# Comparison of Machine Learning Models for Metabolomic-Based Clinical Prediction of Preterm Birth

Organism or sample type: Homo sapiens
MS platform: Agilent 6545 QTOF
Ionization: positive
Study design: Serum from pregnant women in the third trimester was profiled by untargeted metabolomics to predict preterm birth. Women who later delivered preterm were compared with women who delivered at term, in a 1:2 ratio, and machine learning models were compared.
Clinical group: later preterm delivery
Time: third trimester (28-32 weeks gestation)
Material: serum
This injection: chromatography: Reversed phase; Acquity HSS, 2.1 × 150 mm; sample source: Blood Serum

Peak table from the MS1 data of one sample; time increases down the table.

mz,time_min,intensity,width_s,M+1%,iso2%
587.309,7.19,4.3e2,2,-,-
292.211,7.19,4.1e2,3,-,-
381.187,7.19,3.1e2,5,-,-
98.962,7.19,2.9e2,4,-,-
263.161,7.20,8.1e2,6,-,-
125.096,7.20,6.6e2,4,-,-
328.096,7.20,6.5e2,3,-,-
158.154,7.20,6.1e2,4,-,-
301.199,7.20,4.5e2,11,-,-
373.218,7.21,1.1e3,7,-,-
477.285,7.21,4.6e2,10,-,-
535.286,7.21,4.4e2,4,-,-
455.271,7.21,6.1e2,10,-,-
353.193,7.21,5.1e2,4,-,-
389.726,7.21,5.0e2,2,-,-
254.247,7.21,3.9e2,3,-,-
134.118,7.21,3.8e2,17,-,-
762.474,7.22,3.0e2,1,-,-
390.225,7.22,6.0e2,3,-,-
241.107,7.22,4.8e2,3,-,-
273.147,7.22,4.6e2,5,-,-
277.120,7.22,4.3e2,3,-,-
242.611,7.22,3.3e2,2,-,-
263.088,7.23,1.3e3,4,-,-
504.263,7.23,1.2e3,3,29,-
138.549,7.23,1.1e3,3,-,-
285.070,7.23,9.6e2,4,-,-
372.684,7.23,6.6e2,2,-,-
336.052,7.23,5.2e2,3,-,-
130.533,7.23,5.1e2,3,-,-
485.288,7.23,3.9e2,2,-,-
281.135,7.23,3.4e2,10,-,-
279.052,7.23,3.1e2,2,-,-
510.279,7.23,1.1e3,4,29,-
520.234,7.23,6.6e2,3,-,-
483.341,7.23,4.9e2,3,-,-
519.227,7.23,4.5e2,2,-,-
285.167,7.23,3.8e2,6,-,-
367.171,7.23,2.9e2,4,-,-
260.621,7.24,6.1e2,3,-,-
